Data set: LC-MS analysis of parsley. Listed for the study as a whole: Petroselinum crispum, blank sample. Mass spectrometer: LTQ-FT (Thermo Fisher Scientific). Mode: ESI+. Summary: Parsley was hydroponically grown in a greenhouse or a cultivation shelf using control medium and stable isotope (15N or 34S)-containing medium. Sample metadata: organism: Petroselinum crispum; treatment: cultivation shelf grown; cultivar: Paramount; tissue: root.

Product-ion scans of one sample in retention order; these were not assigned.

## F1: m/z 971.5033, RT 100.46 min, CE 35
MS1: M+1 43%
mz:
293.300, 357.203, 469.077, 523.598, 524.420, 605.604, 618.816, 638.961, 647.694, 653.321, 664.427, 673.732, 693.574, 695.447, 704.872, 737.485, 755.693, 868.560, 871.745, 912.792, 925.937, 926.635, 934.576, 935.792, 939.932, 952.754, 953.767, 954.729
Rel. Int.:
21, 19, 28, 15, 22, 15, 19, 16, 17, 14, 13, 14, 15, 13, 25, 20, 26, 15, 26, 34, 16, 14, 26, 21, 17, 97, 100, 40

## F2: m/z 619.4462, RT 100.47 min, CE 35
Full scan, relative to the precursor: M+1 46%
mz:
409.307
Rel. Int.:
100

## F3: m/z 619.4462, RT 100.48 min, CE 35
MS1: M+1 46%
mz:
409.353, 410.413
Rel. Int.:
100, 12

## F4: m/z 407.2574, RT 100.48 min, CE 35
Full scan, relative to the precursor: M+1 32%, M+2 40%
mz:
197.076, 207.182, 211.014, 223.091, 225.190, 235.171, 237.108, 239.133, 251.150, 253.117, 255.160, 265.173, 279.138, 281.111, 282.167, 313.262, 361.258, 379.296, 389.271
Rel. Int.:
4, 4, 3, 3, 12, 3, 5, 4, 5, 100, 4, 4, 22, 8, 7, 7, 8, 43, 41

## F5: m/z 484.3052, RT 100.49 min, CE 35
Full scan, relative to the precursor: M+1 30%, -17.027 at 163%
mz:
227.821, 269.152, 300.297, 311.275, 330.696, 343.407, 346.278, 358.337, 371.657, 375.826, 384.142, 385.346, 407.473, 421.680, 423.252, 425.937, 435.405, 438.271, 439.256, 441.651, 442.777, 448.460, 452.148, 455.441, 465.312, 466.353, 467.443, 474.839
Rel. Int.:
4, 4, 25, 9, 7, 6, 4, 5, 6, 5, 4, 9, 12, 8, 20, 17, 5, 18, 5, 7, 12, 10, 25, 4, 54, 100, 18, 6

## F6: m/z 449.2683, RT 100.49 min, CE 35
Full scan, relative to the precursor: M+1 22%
mz:
175.030, 202.081, 231.131, 233.139, 261.160, 271.284, 299.238, 309.224, 311.305, 335.218, 337.155, 351.256, 365.350, 379.315, 389.385, 391.349, 393.419, 400.384, 403.411, 405.305, 407.379, 417.387, 418.334, 419.367, 421.397, 430.350, 431.347, 434.429
Rel. Int.:
12, 12, 12, 28, 25, 14, 61, 13, 28, 100, 39, 28, 14, 10, 11, 20, 53, 14, 31, 14, 11, 13, 30, 35, 44, 15, 61, 31

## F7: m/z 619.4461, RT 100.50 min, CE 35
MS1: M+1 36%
mz:
409.308, 410.311
Rel. Int.:
100, 7

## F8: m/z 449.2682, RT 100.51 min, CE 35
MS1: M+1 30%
mz:
175.183, 202.206, 217.260, 233.061, 261.111, 271.235, 297.246, 299.183, 309.257, 311.231, 335.190, 337.344, 351.169, 365.287, 389.317, 390.312, 391.285, 393.293, 400.286, 403.444, 405.462, 417.388, 418.362, 419.313, 421.415, 430.305, 431.348, 434.257
Rel. Int.:
9, 9, 7, 24, 12, 13, 8, 59, 7, 18, 73, 18, 23, 10, 6, 6, 10, 55, 15, 27, 8, 14, 22, 25, 24, 8, 48, 100

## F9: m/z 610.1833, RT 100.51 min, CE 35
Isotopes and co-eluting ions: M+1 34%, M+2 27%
mz:
221.119, 222.150, 266.990, 268.069, 281.169, 282.161, 284.945, 355.109, 356.112, 357.152, 371.023, 372.014, 578.010, 593.408, 594.478
Rel. Int.:
6, 4, 13, 12, 7, 8, 4, 76, 100, 8, 4, 6, 3, 23, 5

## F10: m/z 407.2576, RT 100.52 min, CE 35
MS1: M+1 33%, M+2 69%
mz:
204.077, 225.240, 243.221, 251.154, 253.181, 254.160, 255.186, 266.150, 279.233, 280.273, 283.238, 308.323, 336.324, 338.326, 346.414, 348.303, 349.379, 350.326, 355.409, 363.446, 364.333, 373.418, 374.321, 377.235, 380.452, 381.409, 391.343, 392.396
Rel. Int.:
8, 5, 13, 5, 13, 20, 5, 7, 5, 6, 5, 5, 5, 8, 5, 13, 25, 14, 6, 29, 39, 5, 5, 16, 6, 10, 67, 100

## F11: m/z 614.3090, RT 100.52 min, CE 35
mz:
221.030, 268.801, 305.305, 355.133, 356.294, 357.224, 358.256, 359.188, 415.201, 432.464, 441.317, 483.396, 511.536, 525.458, 528.561, 545.490, 553.467, 555.502, 559.387, 567.419, 568.422, 578.417, 581.609, 582.606, 583.433, 595.473, 596.506, 597.402
Rel. Int.:
10, 10, 9, 19, 27, 58, 39, 15, 12, 10, 9, 19, 9, 15, 14, 9, 31, 30, 9, 26, 30, 12, 23, 14, 12, 100, 39, 38

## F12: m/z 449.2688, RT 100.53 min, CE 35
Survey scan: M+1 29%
mz:
175.186, 202.184, 217.177, 231.188, 233.143, 261.188, 271.202, 273.158, 274.218, 299.201, 309.149, 311.244, 335.287, 337.223, 351.325, 365.353, 389.383, 391.321, 393.362, 400.350, 403.328, 405.377, 417.449, 418.347, 419.402, 421.423, 431.429, 434.298
Rel. Int.:
9, 9, 8, 7, 24, 19, 15, 8, 7, 72, 7, 18, 27, 22, 21, 12, 7, 12, 67, 7, 28, 10, 10, 22, 28, 26, 50, 100

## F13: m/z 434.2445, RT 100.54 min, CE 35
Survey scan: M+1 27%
mz:
295.112, 297.206, 307.121, 309.148, 310.172, 321.194, 322.284, 323.191, 324.245, 335.208, 336.251, 337.229, 338.191, 349.196, 351.271, 352.179, 363.254, 365.295, 377.257, 380.288, 391.223, 404.346, 405.316, 406.396, 415.393, 417.314, 418.291, 419.314
Rel. Int.:
14, 14, 6, 7, 90, 100, 29, 28, 16, 10, 19, 93, 10, 42, 7, 5, 8, 5, 13, 48, 13, 14, 7, 9, 6, 16, 8, 18

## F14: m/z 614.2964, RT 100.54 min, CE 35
mz:
282.174, 284.129, 294.944, 351.329, 355.231, 356.167, 357.140, 358.121, 367.311, 409.421, 415.356, 425.216, 445.295, 483.999, 539.446, 553.582, 556.695, 567.620, 568.630, 569.579, 578.026, 579.079, 581.345, 583.599, 586.633, 595.483, 596.527, 597.485
Rel. Int.:
8, 13, 14, 10, 22, 28, 67, 57, 9, 8, 7, 9, 14, 7, 11, 15, 9, 12, 10, 8, 9, 12, 7, 9, 8, 100, 41, 12

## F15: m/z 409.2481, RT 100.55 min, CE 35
mz:
204.152, 225.167, 237.228, 243.176, 251.201, 253.316, 254.145, 266.238, 279.247, 280.231, 321.245, 322.302, 335.260, 336.393, 338.407, 348.319, 349.302, 350.318, 351.284, 355.330, 362.376, 363.316, 364.304, 374.463, 377.270, 381.398, 391.341, 392.290
Rel. Int.:
9, 4, 6, 16, 6, 6, 16, 8, 5, 4, 5, 5, 5, 5, 8, 15, 24, 19, 5, 5, 4, 24, 39, 6, 16, 9, 72, 100

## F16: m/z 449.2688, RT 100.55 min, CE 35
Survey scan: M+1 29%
mz:
202.161, 231.163, 233.208, 261.232, 271.280, 297.236, 299.165, 300.158, 311.184, 337.198, 351.275, 352.274, 365.337, 391.381, 393.352, 394.361, 400.346, 403.365, 404.312, 405.349, 417.369, 418.349, 419.324, 421.396, 431.351, 432.434, 434.381, 435.292
Rel. Int.:
20, 17, 38, 32, 20, 17, 100, 31, 35, 54, 38, 19, 25, 28, 57, 31, 20, 41, 23, 18, 18, 44, 52, 41, 57, 37, 30, 41

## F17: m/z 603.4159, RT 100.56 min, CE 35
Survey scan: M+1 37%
mz:
274.329, 286.183, 297.247, 304.315, 327.360, 345.351, 346.336, 370.104, 374.406, 408.479, 433.389, 449.365, 451.347, 477.442, 484.526, 498.402, 514.919, 526.475, 540.467, 543.641, 544.472, 557.617, 561.574, 567.457, 568.595, 584.447, 585.547, 586.550
Rel. Int.:
6, 13, 5, 5, 6, 9, 5, 8, 8, 5, 6, 9, 13, 8, 7, 5, 5, 10, 7, 4, 6, 7, 5, 6, 6, 18, 100, 10

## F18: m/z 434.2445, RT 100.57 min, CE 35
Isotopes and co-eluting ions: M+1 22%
mz:
295.148, 297.226, 307.270, 308.151, 309.253, 310.305, 321.190, 322.229, 323.227, 324.168, 333.180, 335.180, 336.199, 337.227, 338.210, 349.182, 352.272, 363.321, 365.207, 377.311, 380.270, 391.247, 404.343, 405.308, 406.420, 417.372, 418.373, 419.324
Rel. Int.:
12, 11, 4, 4, 8, 81, 100, 20, 25, 12, 4, 8, 15, 77, 11, 38, 4, 7, 5, 12, 47, 13, 13, 7, 6, 21, 7, 12

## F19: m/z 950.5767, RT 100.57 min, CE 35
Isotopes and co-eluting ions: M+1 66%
mz:
431.117, 432.453, 449.186, 671.951, 697.615, 701.486, 898.816, 933.288, 933.979, 934.970, 935.857
Rel. Int.:
14, 3, 6, 3, 16, 24, 3, 6, 5, 10, 100

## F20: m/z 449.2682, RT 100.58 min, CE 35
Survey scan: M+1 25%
mz:
202.086, 217.207, 231.123, 233.089, 261.127, 271.204, 299.206, 300.151, 301.231, 311.228, 337.075, 351.312, 365.195, 391.355, 393.287, 394.314, 400.404, 403.282, 405.335, 417.336, 418.313, 419.345, 420.403, 421.384, 431.319, 432.327, 434.356, 435.420
Rel. Int.:
18, 14, 17, 39, 28, 24, 100, 19, 14, 22, 45, 26, 20, 14, 52, 24, 23, 36, 19, 16, 34, 48, 14, 41, 52, 27, 42, 19

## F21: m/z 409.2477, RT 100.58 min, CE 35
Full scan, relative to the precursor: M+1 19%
mz:
204.202, 221.190, 225.166, 229.118, 230.185, 237.273, 243.105, 251.223, 253.143, 254.104, 266.192, 279.063, 280.187, 321.200, 335.339, 338.139, 346.349, 348.385, 349.319, 350.389, 363.316, 364.401, 373.333, 374.450, 377.312, 381.327, 391.330, 392.283
Rel. Int.:
9, 5, 6, 5, 5, 5, 21, 5, 6, 13, 9, 7, 5, 7, 8, 9, 9, 13, 26, 15, 26, 44, 5, 8, 21, 9, 100, 97

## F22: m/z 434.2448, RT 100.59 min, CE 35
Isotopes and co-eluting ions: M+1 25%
mz:
295.160, 297.216, 306.249, 307.189, 308.243, 309.179, 310.153, 321.185, 322.216, 323.149, 324.247, 335.316, 336.241, 337.197, 338.179, 349.273, 351.256, 363.197, 377.241, 380.214, 391.149, 403.284, 404.373, 405.289, 406.287, 417.338, 418.350, 419.415
Rel. Int.:
13, 10, 4, 4, 5, 7, 85, 100, 21, 23, 16, 9, 15, 82, 9, 38, 5, 8, 11, 36, 12, 4, 12, 5, 6, 18, 7, 14

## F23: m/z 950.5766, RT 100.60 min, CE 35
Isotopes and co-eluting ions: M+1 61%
mz:
431.071, 433.312, 449.335, 489.204, 683.079, 697.565, 701.604, 916.757, 933.688, 934.635, 935.913
Rel. Int.:
7, 3, 7, 4, 6, 8, 11, 3, 10, 8, 100

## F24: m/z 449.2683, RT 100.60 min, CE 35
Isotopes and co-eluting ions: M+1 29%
mz:
175.154, 233.197, 261.215, 271.278, 274.122, 299.182, 300.193, 311.245, 335.198, 337.229, 351.237, 365.281, 391.316, 393.338, 394.348, 400.436, 403.341, 405.287, 417.381, 418.461, 419.354, 420.356, 421.414, 422.492, 431.295, 432.431, 434.363, 435.422
Rel. Int.:
11, 31, 21, 18, 12, 100, 21, 22, 12, 34, 27, 18, 14, 50, 18, 18, 23, 16, 17, 31, 47, 13, 31, 13, 45, 26, 34, 18

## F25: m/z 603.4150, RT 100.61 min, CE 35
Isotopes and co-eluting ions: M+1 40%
mz:
205.047, 269.198, 274.233, 345.253, 358.395, 372.340, 374.454, 402.406, 409.235, 425.374, 427.654, 447.168, 449.440, 451.401, 459.376, 473.418, 477.507, 515.553, 539.389, 543.656, 545.543, 567.551, 568.526, 574.672, 575.415, 584.573, 585.547, 586.678
Rel. Int.:
7, 4, 4, 12, 5, 7, 7, 4, 5, 5, 5, 7, 5, 11, 4, 5, 9, 6, 7, 8, 6, 8, 7, 4, 5, 21, 100, 7

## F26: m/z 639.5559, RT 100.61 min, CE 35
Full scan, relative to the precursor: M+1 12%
mz:
201.235, 282.735, 369.269, 371.323, 382.380, 387.455, 389.223, 406.862, 425.159, 535.429, 552.380, 561.451, 579.325, 594.618, 595.491, 607.383, 611.664, 620.774, 621.522, 622.289
Rel. Int.:
3, 3, 13, 15, 5, 4, 29, 15, 4, 11, 10, 4, 28, 3, 12, 4, 29, 34, 100, 4

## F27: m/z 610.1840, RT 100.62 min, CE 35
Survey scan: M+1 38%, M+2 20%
mz:
266.983, 355.138, 363.286, 419.234, 421.297, 463.493, 489.242, 495.602, 503.204, 509.555, 519.419, 521.502, 531.568, 533.390, 535.558, 547.319, 548.665, 549.420, 550.348, 551.283, 564.519, 565.391, 573.659, 575.450, 577.010, 578.646, 591.477, 592.536
Rel. Int.:
17, 75, 9, 10, 7, 14, 7, 7, 9, 8, 15, 14, 13, 8, 14, 8, 13, 37, 17, 9, 11, 31, 13, 7, 12, 12, 100, 28

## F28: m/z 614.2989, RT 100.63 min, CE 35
mz:
268.036, 269.033, 279.271, 327.277, 331.235, 354.970, 356.120, 357.176, 358.216, 397.097, 415.306, 439.184, 441.407, 467.311, 515.217, 552.773, 553.636, 555.679, 563.620, 568.010, 568.943, 571.024, 577.570, 585.237, 594.932, 595.569, 596.489, 597.350
Rel. Int.:
15, 27, 12, 18, 13, 35, 100, 68, 76, 14, 30, 17, 17, 20, 11, 28, 16, 18, 20, 29, 23, 12, 27, 17, 13, 89, 84, 32

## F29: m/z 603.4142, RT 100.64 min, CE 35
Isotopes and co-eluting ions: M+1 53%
mz:
205.138, 286.312, 345.256, 346.373, 371.371, 374.297, 423.346, 429.413, 430.488, 433.305, 447.454, 451.422, 462.433, 473.336, 484.503, 526.314, 532.626, 540.591, 543.783, 545.454, 557.597, 558.706, 561.453, 567.563, 571.427, 584.488, 585.615, 586.546
Rel. Int.:
7, 12, 7, 8, 8, 7, 5, 5, 6, 8, 5, 5, 5, 10, 9, 5, 9, 7, 7, 6, 12, 5, 8, 9, 5, 33, 100, 8

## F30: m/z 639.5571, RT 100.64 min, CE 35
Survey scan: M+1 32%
mz:
249.189, 369.307, 371.374, 387.185, 389.228, 406.811, 535.508, 552.353, 561.394, 578.725, 579.420, 580.423, 589.482, 595.496, 611.575, 620.703, 621.475, 622.563
Rel. Int.:
3, 9, 16, 4, 18, 9, 16, 13, 3, 3, 29, 4, 3, 12, 17, 18, 100, 4

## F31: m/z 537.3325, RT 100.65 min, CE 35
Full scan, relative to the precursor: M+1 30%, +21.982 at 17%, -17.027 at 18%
mz:
238.941, 274.307, 281.275, 282.224, 291.189, 299.250, 377.262, 391.338, 393.462, 407.778, 411.352, 447.504, 449.470, 463.451, 465.276, 470.157, 477.429, 479.066, 479.823, 490.360, 491.405, 492.866, 496.348, 501.489, 509.584, 518.433, 519.461, 520.487
Rel. Int.:
13, 14, 31, 31, 13, 32, 14, 25, 17, 14, 14, 13, 30, 23, 22, 11, 12, 50, 26, 15, 13, 12, 22, 15, 26, 66, 100, 46

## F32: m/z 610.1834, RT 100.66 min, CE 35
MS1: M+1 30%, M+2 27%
mz:
221.152, 267.076, 281.062, 355.096, 371.108, 489.051, 549.358, 551.329, 577.109, 591.448, 592.407, 593.557
Rel. Int.:
7, 22, 9, 100, 5, 3, 10, 4, 4, 15, 6, 3

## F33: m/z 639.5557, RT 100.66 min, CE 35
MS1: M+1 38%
mz:
369.270, 371.455, 387.802, 389.234, 406.788, 535.347, 552.315, 579.373, 580.381, 581.401, 595.245, 611.677, 620.786, 621.483, 622.499
Rel. Int.:
4, 16, 3, 19, 13, 20, 12, 38, 5, 3, 12, 20, 32, 100, 4

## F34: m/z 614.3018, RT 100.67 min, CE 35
mz:
269.085, 270.228, 355.297, 356.235, 357.174, 358.244, 385.312, 411.396, 415.324, 425.494, 445.256, 467.518, 481.252, 514.571, 522.909, 525.466, 553.285, 555.534, 567.606, 568.797, 569.578, 577.472, 580.410, 581.308, 585.650, 595.506, 596.503, 597.534
Rel. Int.:
16, 11, 23, 18, 34, 55, 7, 10, 14, 8, 8, 8, 7, 8, 7, 8, 18, 24, 19, 11, 12, 12, 8, 18, 12, 100, 78, 28

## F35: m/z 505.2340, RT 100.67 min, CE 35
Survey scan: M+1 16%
mz:
273.175, 283.069, 295.342, 319.311, 322.166, 328.348, 349.433, 351.393, 375.977, 389.287, 403.452, 417.447, 443.390, 444.981, 446.381, 447.496, 449.447, 458.714, 459.337, 460.320, 463.267, 471.438, 476.150, 476.802, 486.664, 487.572, 488.234, 496.372
Rel. Int.:
7, 7, 6, 7, 6, 7, 7, 6, 8, 6, 8, 17, 8, 23, 37, 45, 9, 11, 7, 7, 8, 22, 10, 10, 100, 30, 9, 9

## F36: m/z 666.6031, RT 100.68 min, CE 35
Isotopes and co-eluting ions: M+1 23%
mz:
223.976, 237.275, 245.089, 296.177, 303.220, 335.380, 337.252, 363.425, 364.300, 433.216, 496.250, 516.257, 519.332, 532.699, 553.518, 554.492, 576.626, 582.329, 592.627, 593.416, 599.465, 606.784, 620.579, 621.248, 638.591, 648.644, 649.660, 651.384
Rel. Int.:
8, 11, 10, 20, 10, 8, 27, 14, 21, 12, 26, 15, 8, 13, 12, 8, 12, 17, 8, 8, 10, 24, 25, 27, 16, 100, 97, 17

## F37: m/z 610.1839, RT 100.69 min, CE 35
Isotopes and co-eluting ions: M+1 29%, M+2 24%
mz:
221.031, 267.080, 281.153, 284.982, 355.075, 370.985, 591.490, 592.521
Rel. Int.:
5, 18, 8, 4, 100, 5, 11, 5

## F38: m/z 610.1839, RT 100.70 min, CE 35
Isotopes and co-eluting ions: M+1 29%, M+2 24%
mz:
221.150, 267.006, 268.065, 281.129, 284.960, 355.116, 356.108, 370.985, 576.907, 592.520, 593.487
Rel. Int.:
5, 15, 3, 9, 3, 100, 24, 6, 3, 4, 4

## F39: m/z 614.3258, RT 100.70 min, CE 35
mz:
269.053, 305.355, 308.937, 356.122, 356.997, 358.271, 393.129, 415.263, 459.402, 465.389, 471.138, 492.263, 504.431, 535.661, 538.899, 539.805, 541.291, 553.373, 554.654, 555.438, 567.681, 569.633, 577.406, 581.417, 595.498, 596.492, 597.552, 599.495
Rel. Int.:
10, 13, 9, 18, 22, 31, 9, 40, 9, 9, 8, 8, 8, 9, 10, 10, 15, 13, 15, 16, 20, 9, 11, 12, 100, 76, 43, 12

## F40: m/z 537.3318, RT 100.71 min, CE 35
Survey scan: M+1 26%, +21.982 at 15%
mz:
282.353, 291.045, 318.226, 335.315, 355.210, 360.316, 377.402, 383.148, 407.317, 408.183, 421.219, 423.265, 437.304, 438.486, 451.343, 465.437, 478.350, 479.316, 491.534, 493.681, 495.457, 502.493, 505.404, 509.495, 518.492, 519.452, 520.498, 527.863
Rel. Int.:
22, 9, 12, 8, 11, 13, 10, 12, 26, 12, 13, 9, 10, 8, 9, 9, 14, 45, 40, 8, 14, 12, 18, 9, 46, 100, 73, 9

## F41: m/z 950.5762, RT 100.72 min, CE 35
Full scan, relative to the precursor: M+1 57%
mz:
294.291, 379.173, 381.445, 542.838, 571.677, 577.592, 603.736, 619.433, 647.525, 650.219, 653.909, 681.442, 697.628, 759.983, 789.285, 791.951, 804.400, 819.641, 849.055, 861.895, 875.715, 891.744, 901.696, 905.490, 919.020, 931.723, 932.726, 933.735
Rel. Int.:
15, 25, 16, 25, 14, 15, 16, 23, 20, 20, 28, 25, 14, 42, 14, 20, 37, 17, 17, 23, 17, 25, 18, 29, 21, 100, 41, 30

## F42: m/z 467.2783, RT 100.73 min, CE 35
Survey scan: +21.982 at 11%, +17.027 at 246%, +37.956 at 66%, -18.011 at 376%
mz:
271.216, 281.266, 283.280, 323.008, 337.294, 351.086, 353.237, 365.265, 367.288, 393.354, 405.320, 407.294, 409.324, 410.437, 417.274, 418.461, 419.303, 421.358, 425.454, 431.392, 434.337, 435.284, 436.192, 437.294, 438.361, 439.487, 448.471, 449.342
Rel. Int.:
5, 7, 6, 5, 6, 7, 66, 5, 11, 6, 8, 7, 9, 5, 6, 8, 7, 30, 5, 9, 5, 8, 6, 16, 5, 28, 17, 100

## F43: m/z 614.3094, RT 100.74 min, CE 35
mz:
239.004, 265.075, 267.929, 283.315, 355.213, 356.202, 357.429, 358.248, 359.172, 367.245, 415.395, 418.144, 427.526, 481.333, 503.671, 525.345, 539.079, 550.552, 553.346, 564.075, 567.494, 568.523, 577.425, 581.617, 582.633, 595.549, 596.620, 597.531
Rel. Int.:
11, 8, 9, 12, 7, 12, 28, 34, 17, 9, 79, 8, 8, 11, 9, 9, 14, 9, 18, 12, 21, 17, 13, 12, 8, 100, 53, 22

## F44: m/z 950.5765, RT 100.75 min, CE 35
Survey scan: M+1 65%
mz:
324.012, 399.999, 408.151, 416.109, 442.477, 447.442, 477.567, 483.914, 531.619, 532.364, 536.027, 582.397, 619.472, 647.491, 687.021, 695.727, 767.447, 777.930, 818.905, 861.733, 875.968, 905.925, 915.639, 918.015, 931.707, 932.748, 933.690, 934.873
Rel. Int.:
19, 21, 23, 22, 22, 20, 25, 23, 23, 29, 20, 20, 85, 28, 21, 30, 25, 30, 24, 24, 42, 35, 22, 26, 73, 30, 100, 19

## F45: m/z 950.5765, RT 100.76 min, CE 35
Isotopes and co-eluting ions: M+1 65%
mz:
339.335, 379.459, 431.185, 449.291, 465.324, 505.658, 516.756, 517.588, 534.734, 563.523, 577.484, 603.637, 697.566, 747.413, 767.840, 787.851, 799.280, 825.652, 861.916, 890.905, 891.903, 915.202, 919.096, 923.948, 932.951, 933.904, 934.710, 935.880
Rel. Int.:
39, 25, 62, 32, 34, 33, 29, 48, 28, 33, 36, 24, 55, 24, 31, 29, 24, 26, 25, 24, 32, 42, 34, 38, 89, 88, 57, 100

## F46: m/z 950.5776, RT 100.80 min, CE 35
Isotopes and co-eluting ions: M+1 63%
mz:
279.298, 387.195, 393.208, 529.471, 617.225, 619.330, 647.609, 656.868, 668.450, 672.380, 677.721, 697.666, 700.718, 726.074, 733.725, 751.064, 791.724, 809.808, 817.687, 849.781, 889.652, 903.543, 916.910, 919.540, 931.844, 932.920, 934.048, 935.062
Rel. Int.:
17, 14, 16, 18, 15, 31, 13, 16, 15, 16, 20, 16, 12, 16, 19, 21, 19, 15, 18, 16, 32, 14, 13, 14, 100, 34, 31, 18

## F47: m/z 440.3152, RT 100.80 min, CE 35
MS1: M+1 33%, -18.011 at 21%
mz:
225.124, 315.370, 333.295, 355.322, 373.334, 391.319, 409.299
Rel. Int.:
4, 3, 7, 5, 29, 58, 100

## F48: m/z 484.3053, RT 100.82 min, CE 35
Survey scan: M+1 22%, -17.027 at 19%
mz:
295.212, 382.241, 385.430, 409.303, 411.747, 426.410, 438.299, 441.283, 447.540, 452.223, 455.263, 465.733, 466.465
Rel. Int.:
4, 5, 4, 3, 4, 4, 4, 5, 4, 7, 5, 33, 100

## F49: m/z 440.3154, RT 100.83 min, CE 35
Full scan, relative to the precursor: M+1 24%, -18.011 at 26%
mz:
207.179, 225.144, 289.179, 333.283, 355.316, 373.313, 391.326, 409.296
Rel. Int.:
3, 4, 4, 7, 5, 32, 55, 100

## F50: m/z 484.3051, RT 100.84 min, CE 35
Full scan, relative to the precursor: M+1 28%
mz:
311.979, 341.065, 370.306, 424.378, 425.437, 441.345, 452.283, 465.557, 466.317, 467.485
Rel. Int.:
3, 4, 4, 3, 4, 4, 4, 21, 100, 6

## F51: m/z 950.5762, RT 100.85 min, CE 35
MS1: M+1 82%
mz:
270.925, 353.116, 431.226, 433.731, 449.229, 503.407, 515.153, 548.959, 561.367, 679.891, 698.766, 701.395, 708.174, 729.498, 741.110, 750.500, 753.630, 876.187, 877.698, 892.012, 893.341, 899.464, 905.083, 906.968, 932.705, 933.649, 934.838, 935.829
Rel. Int.:
17, 14, 85, 15, 30, 31, 18, 20, 16, 16, 16, 36, 49, 21, 18, 17, 16, 43, 17, 25, 21, 16, 17, 19, 51, 100, 69, 44
